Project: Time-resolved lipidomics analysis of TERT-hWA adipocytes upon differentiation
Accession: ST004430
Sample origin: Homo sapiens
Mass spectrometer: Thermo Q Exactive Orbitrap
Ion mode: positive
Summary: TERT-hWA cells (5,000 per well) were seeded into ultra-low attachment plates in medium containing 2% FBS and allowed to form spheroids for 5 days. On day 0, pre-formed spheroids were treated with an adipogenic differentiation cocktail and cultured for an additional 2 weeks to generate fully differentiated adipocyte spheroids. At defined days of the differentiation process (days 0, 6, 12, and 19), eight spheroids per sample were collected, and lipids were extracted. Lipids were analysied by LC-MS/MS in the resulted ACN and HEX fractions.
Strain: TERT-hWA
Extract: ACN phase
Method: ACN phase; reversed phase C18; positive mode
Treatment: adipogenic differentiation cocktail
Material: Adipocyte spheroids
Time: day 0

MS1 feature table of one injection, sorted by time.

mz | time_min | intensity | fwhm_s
269.1750 | 29.98 | 1.2e5 | 756
615.4881 | 29.98 | 8.7e4 | 820
352.2339 | 29.98 | 6.6e4 | 63
400.8847 | 29.98 | 6.4e4 | 132
290.2773 | 29.98 | 5.9e4 | 48
557.4461 | 30.02 | 8.0e4 | 863
279.1940 | 30.02 | 5.8e4 | 47
307.3042 | 30.02 | 5.3e4 | 13
588.5528 | 30.02 | 5.1e4 | 32
334.8374 | 30.02 | 4.9e4 | 24
304.1758 | 30.06 | 1.2e5 | 738
326.2544 | 30.06 | 6.3e4 | 100
524.8348 | 30.06 | 5.9e4 | 45
466.8756 | 30.11 | 1.6e5 | 436
585.4500 | 30.11 | 6.4e4 | 219
601.4720 | 30.11 | 5.8e4 | 56
389.1124 | 30.15 | 5.3e4 | 50
429.8440 | 30.15 | 5.0e4 | 21
310.2230 | 30.20 | 7.5e4 | 1199
291.1568 | 30.20 | 5.4e4 | 26
460.3057 | 30.20 | 5.0e4 | 26
397.1841 | 30.24 | 8.7e4 | 706
300.1138 | 30.24 | 5.9e4 | 29
353.2300 | 30.24 | 5.8e4 | 16
371.8850 | 30.24 | 5.2e4 | 34
285.2061 | 30.24 | 4.8e4 | 32
495.8345 | 30.28 | 7.1e4 | 568
276.2619 | 30.28 | 5.0e4 | 24
265.1421 | 30.33 | 1.0e5 | 748
368.2924 | 30.33 | 8.5e4 | 518
322.2956 | 30.33 | 6.0e4 | 50
252.0507 | 30.33 | 5.9e4 | 153
253.1207 | 30.33 | 5.7e4 | 21
468.8726 | 30.33 | 5.4e4 | 32
253.1420 | 30.37 | 1.3e5 | 849
374.0634 | 30.37 | 6.6e4 | 100
439.8724 | 30.37 | 5.4e4 | 34
613.1839 | 30.42 | 7.4e4 | 422
364.1756 | 30.42 | 4.7e4 | 24
367.1732 | 30.46 | 9.3e4 | 701
305.1723 | 30.46 | 6.1e4 | 127
307.1520 | 30.46 | 5.6e4 | 37
568.3250 | 30.46 | 5.4e4 | 29
493.8945 | 30.46 | 5.3e4 | 26
290.9525 | 30.46 | 5.3e4 | 19
332.9994 | 30.50 | 1.1e5 | 595
256.1758 | 30.50 | 9.5e4 | 740
818.7817 | 30.50 | 5.4e4 | 24
336.2381 | 30.50 | 4.9e4 | 11
283.2262 | 30.55 | 8.8e4 | 1071
279.1210 | 30.55 | 7.0e4 | 269
399.2499 | 30.55 | 6.7e4 | 161
563.3710 | 30.55 | 6.3e4 | 98
688.5217 | 30.55 | 5.9e4 | 32
478.9275 | 30.55 | 5.4e4 | 45
304.2124 | 30.59 | 5.6e4 | 98
400.2491 | 30.59 | 5.2e4 | 19
301.9007 | 30.64 | 1.1e5 | 746
298.2459 | 30.64 | 8.0e4 | 711
378.3217 | 30.64 | 5.4e4 | 29
352.2482 | 30.68 | 1.3e5 | 666
478.1789 | 30.68 | 1.1e5 | 679
541.4512 | 30.68 | 7.9e4 | 703
407.2795 | 30.68 | 7.5e4 | 422
456.2304 | 30.68 | 6.6e4 | 119
311.2948 | 30.68 | 6.4e4 | 24
344.0351 | 30.68 | 6.1e4 | 61
560.4240 | 30.68 | 5.5e4 | 58
585.4772 | 30.68 | 5.5e4 | 19
468.8728 | 30.68 | 5.4e4 | 13
324.2749 | 30.73 | 1.4e5 | 932
281.1364 | 30.73 | 9.9e4 | 650
257.0999 | 30.73 | 9.1e4 | 645
272.1496 | 30.77 | 1.6e5 | 701
301.1638 | 30.77 | 6.7e4 | 111
273.1390 | 30.77 | 5.8e4 | 45
300.2538 | 30.77 | 5.7e4 | 37
297.1313 | 30.81 | 1.2e5 | 695
385.2354 | 30.81 | 1.1e5 | 868
702.5370 | 30.81 | 6.9e4 | 172
310.2005 | 30.81 | 6.6e4 | 82
628.1935 | 30.81 | 5.7e4 | 40
268.1992 | 30.81 | 5.0e4 | 34
659.5141 | 30.81 | 4.8e4 | 29
350.2177 | 30.81 | 4.7e4 | 19
399.2003 | 30.86 | 7.5e4 | 520
425.9070 | 30.86 | 6.6e4 | 296
284.3314 | 30.86 | 6.5e4 | 90
456.8476 | 30.86 | 5.6e4 | 56
336.2382 | 30.86 | 5.1e4 | 11
555.4665 | 30.90 | 7.1e4 | 259
736.5438 | 30.90 | 7.1e4 | 203
261.1313 | 30.90 | 6.9e4 | 153
477.9061 | 30.90 | 6.4e4 | 53
402.3583 | 30.90 | 5.6e4 | 82
468.8156 | 30.95 | 7.8e4 | 1138
626.2126 | 30.95 | 7.2e4 | 327
374.2178 | 30.95 | 6.1e4 | 13
391.1077 | 30.99 | 1.2e5 | 994
303.9852 | 30.99 | 8.1e4 | 338
470.8125 | 30.99 | 7.1e4 | 465
351.1783 | 30.99 | 6.8e4 | 143
832.2418 | 30.99 | 6.8e4 | 148
319.2844 | 30.99 | 6.0e4 | 34
738.8253 | 30.99 | 5.9e4 | 66
573.8509 | 31.03 | 1.3e5 | 238
367.2102 | 31.03 | 6.0e4 | 90
352.9835 | 31.08 | 1.0e5 | 765
462.1472 | 31.08 | 8.9e4 | 172
497.3981 | 31.08 | 8.3e4 | 351
387.1360 | 31.08 | 5.9e4 | 48
297.2055 | 31.08 | 5.7e4 | 58
338.2323 | 31.12 | 9.7e4 | 499
385.1544 | 31.12 | 9.7e4 | 290
384.2081 | 31.17 | 1.5e5 | 1154
271.1533 | 31.17 | 1.1e5 | 847
469.3936 | 31.17 | 1.0e5 | 674
283.1903 | 31.17 | 8.7e4 | 893
371.1014 | 31.17 | 7.4e4 | 79
295.9426 | 31.17 | 5.9e4 | 29
344.0351 | 31.17 | 5.6e4 | 34
360.2017 | 31.17 | 5.2e4 | 24
369.1890 | 31.21 | 1.3e5 | 722
420.2601 | 31.21 | 7.9e4 | 491
409.9182 | 31.21 | 7.0e4 | 203
463.1315 | 31.21 | 6.6e4 | 251
585.4772 | 31.21 | 6.0e4 | 42
293.1962 | 31.25 | 9.7e4 | 823
383.1688 | 31.25 | 9.3e4 | 682
277.1780 | 31.25 | 8.2e4 | 944
752.7915 | 31.25 | 6.7e4 | 148
761.2215 | 31.25 | 5.8e4 | 87
336.2383 | 31.25 | 5.7e4 | 24
322.2956 | 31.25 | 5.5e4 | 37
359.2054 | 31.25 | 5.2e4 | 55
299.1470 | 31.30 | 1.6e5 | 757
513.4199 | 31.30 | 9.6e4 | 866
536.8035 | 31.30 | 7.1e4 | 135
295.1519 | 31.34 | 1.4e5 | 746
571.4618 | 31.34 | 1.2e5 | 693
377.3267 | 31.34 | 8.3e4 | 523
441.2107 | 31.39 | 6.6e4 | 130
276.1447 | 31.39 | 6.3e4 | 153
258.2069 | 31.39 | 5.0e4 | 29
369.8882 | 31.43 | 1.6e5 | 1068
400.2336 | 31.43 | 9.8e4 | 589
335.1749 | 31.43 | 8.7e4 | 858
751.5628 | 31.43 | 7.2e4 | 343
297.2792 | 31.43 | 6.2e4 | 90
353.2301 | 31.43 | 5.8e4 | 82
293.1730 | 31.47 | 1.3e5 | 762
265.1050 | 31.47 | 7.1e4 | 280
305.2455 | 31.47 | 6.3e4 | 32
269.0746 | 31.47 | 6.1e4 | 101
429.3196 | 31.47 | 6.1e4 | 19
328.2485 | 31.47 | 6.0e4 | 58
352.3062 | 31.52 | 1.4e5 | 895
453.3986 | 31.52 | 9.9e4 | 735
257.1749 | 31.52 | 6.9e4 | 364
410.9403 | 31.52 | 5.9e4 | 19
306.2427 | 31.52 | 5.7e4 | 61
309.1313 | 31.61 | 1.0e5 | 757
455.3140 | 31.61 | 7.4e4 | 280
400.8848 | 31.61 | 6.1e4 | 55
290.9526 | 31.61 | 6.0e4 | 56
308.9405 | 31.65 | 1.2e5 | 380
330.2641 | 31.65 | 6.0e4 | 71
369.2977 | 31.65 | 5.0e4 | 18
349.0604 | 31.69 | 1.6e5 | 893
480.8414 | 31.69 | 1.4e5 | 325
548.8291 | 31.69 | 1.2e5 | 259
332.8974 | 31.69 | 7.5e4 | 34
252.1890 | 31.74 | 1.1e5 | 956
346.0320 | 31.74 | 5.1e4 | 19
750.7945 | 31.78 | 9.5e4 | 225
307.1520 | 31.78 | 6.6e4 | 87
291.1568 | 31.78 | 5.4e4 | 37
331.2235 | 31.83 | 9.6e4 | 932
818.7811 | 31.83 | 7.1e4 | 85
402.3582 | 31.83 | 7.0e4 | 21
304.2124 | 31.83 | 5.0e4 | 24
267.1580 | 31.87 | 1.3e5 | 866
281.2110 | 31.87 | 6.4e4 | 90
545.8940 | 31.87 | 5.6e4 | 24
585.4500 | 31.87 | 5.3e4 | 34
493.8946 | 31.87 | 5.1e4 | 21
305.2525 | 31.92 | 1.3e5 | 417
442.3020 | 31.92 | 1.1e5 | 924
337.2351 | 31.92 | 1.0e5 | 943
684.8039 | 31.92 | 9.1e4 | 198
355.1733 | 31.92 | 6.8e4 | 357
416.3742 | 31.92 | 6.2e4 | 61
560.5216 | 31.92 | 5.9e4 | 66
362.2272 | 31.92 | 5.1e4 | 34
388.8595 | 31.92 | 4.8e4 | 21
341.2670 | 31.92 | 4.7e4 | 16
306.9435 | 31.96 | 1.3e5 | 375
344.2280 | 31.96 | 1.2e5 | 930
343.1733 | 31.96 | 1.0e5 | 386
641.8385 | 31.96 | 9.6e4 | 259
